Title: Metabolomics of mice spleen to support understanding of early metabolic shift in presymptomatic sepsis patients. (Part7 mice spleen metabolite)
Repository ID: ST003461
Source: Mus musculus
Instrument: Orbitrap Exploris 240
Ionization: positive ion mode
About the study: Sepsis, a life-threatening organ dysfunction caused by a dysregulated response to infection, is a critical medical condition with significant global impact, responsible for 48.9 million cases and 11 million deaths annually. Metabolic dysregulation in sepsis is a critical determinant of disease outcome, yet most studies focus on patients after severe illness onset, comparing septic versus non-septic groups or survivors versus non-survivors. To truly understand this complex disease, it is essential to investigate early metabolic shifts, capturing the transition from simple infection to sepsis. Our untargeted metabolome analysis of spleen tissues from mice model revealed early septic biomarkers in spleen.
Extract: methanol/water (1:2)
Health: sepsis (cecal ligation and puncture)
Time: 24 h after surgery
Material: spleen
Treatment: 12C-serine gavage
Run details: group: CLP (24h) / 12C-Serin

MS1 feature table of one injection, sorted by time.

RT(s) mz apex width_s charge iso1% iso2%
81 159.076 4.6e5 7 - - -
81 222.097 4.2e5 3 - - -
81 105.111 4.1e5 3 - - -
81 138.055 4.1e5 3 - - -
81 260.053 3.9e5 3 - - -
81 168.066 3.2e5 3 - - -
81 126.055 1.8e5 3 - - -
81 90.055 1.8e6 3 - - -
81 370.074 3.0e5 3 - - -
82 87.044 1.2e6 2 - - -
82 276.167 1.2e6 5 - - -
82 110.071 7.5e5 3 - - -
82 86.060 6.8e5 3 - - -
83 290.146 5.0e5 3 - - -
83 192.979 2.6e5 3 - - -
83 115.037 2.4e5 3 - - -
83 117.959 1.5e6 5 - - -
83 172.166 6.4e5 3 - - -
83 89.964 6.1e5 19 - - -
83 69.137 6.1e5 2 - - -
83 191.102 6.0e5 3 - - -
83 111.148 3.2e5 3 - - -
83 173.092 2.5e5 3 - - -
84 69.045 1.2e6 3 1 5 -
84 275.135 1.1e6 3 1 11 -
84 102.091 6.9e5 3 - - -
84 85.028 5.3e5 3 - - -
84 163.110 4.3e5 3 - - -
84 257.124 2.7e5 3 - - -
84 120.066 1.9e5 3 - - -
84 118.943 1.7e5 18 - - -
85 248.124 1.6e6 3 - - -
85 245.077 6.6e5 3 - - -
85 263.087 5.5e5 3 - - -
85 80.049 2.6e5 18 - - -
85 132.102 1.9e5 10 - - -
86 117.959 1.4e6 6 - - -
86 247.042 5.2e5 3 - - -
86 147.076 2.8e5 3 - - -
86 224.076 2.7e5 3 - - -
86 263.016 2.0e5 3 - - -
86 235.092 1.4e6 3 - - -
86 289.187 7.8e5 3 - - -
86 76.076 4.0e5 3 - - -
86 242.087 1.7e5 3 - - -
87 70.065 6.6e5 3 - - -
87 391.182 3.8e5 3 - - -
88 205.082 8.9e5 3 1 6 -
88 278.128 5.6e5 3 - - -
88 221.113 5.0e5 3 - - -
88 382.182 4.6e5 2 - - -
88 230.113 1.8e5 4 - - -
88 337.161 1.3e6 3 - - -
88 222.097 7.4e5 3 1 9 -
88 244.079 5.3e5 4 1 10 -
88 215.995 3.7e5 3 - - -
88 162.076 2.3e5 3 - - -
88 144.066 2.2e5 6 - - -
88 117.068 2.1e5 3 - - -
88 183.074 2.0e5 3 - - -
89 204.087 1.1e6 6 1 8 5
89 276.119 2.0e5 3 - - -
90 102.055 5.4e5 2 - - -
90 186.076 5.4e5 6 1 10 -
90 137.071 4.8e5 3 - - -
90 168.065 1.7e5 5 - - -
90 173.042 2.9e5 4 - - -
91 118.086 1.1e6 8 - - -
91 138.055 3.1e5 5 - - -
91 247.042 2.9e5 4 - - -
91 189.039 2.5e5 4 - - -
91 242.087 1.8e5 4 - - -
92 224.076 2.1e5 4 - - -
92 176.128 1.8e5 2 - - -
93 117.959 1.5e6 6 1 3 11
93 224.113 3.6e5 3 - - -
93 87.055 3.2e5 2 - - -
93 169.058 1.8e5 3 - - -
93 118.943 1.8e5 14 - - -
93 218.113 1.8e6 2 1 8 3
93 489.114 1.8e6 3 - - -
93 244.165 1.5e6 2 - - -
93 203.103 1.4e6 2 - - -
93 231.097 1.3e6 2 - - -
93 102.055 1.0e6 3 1 5 -
93 200.103 1.0e6 2 1 10 -
93 187.071 6.4e5 3 - - -
93 162.956 6.1e5 3 - - -
93 133.074 5.8e5 3 - - -
93 205.082 5.8e5 3 - - -
93 144.102 4.1e5 3 - - -
93 272.172 4.1e5 2 - - -
93 73.969 3.4e5 18 - - -
93 377.203 3.3e5 2 - - -
93 235.092 3.2e5 3 - - -
93 130.086 3.1e5 3 - - -
93 130.050 3.1e5 3 - - -
93 248.124 2.9e5 3 - - -
93 262.103 2.9e5 3 - - -
93 201.632 2.8e5 3 - - -
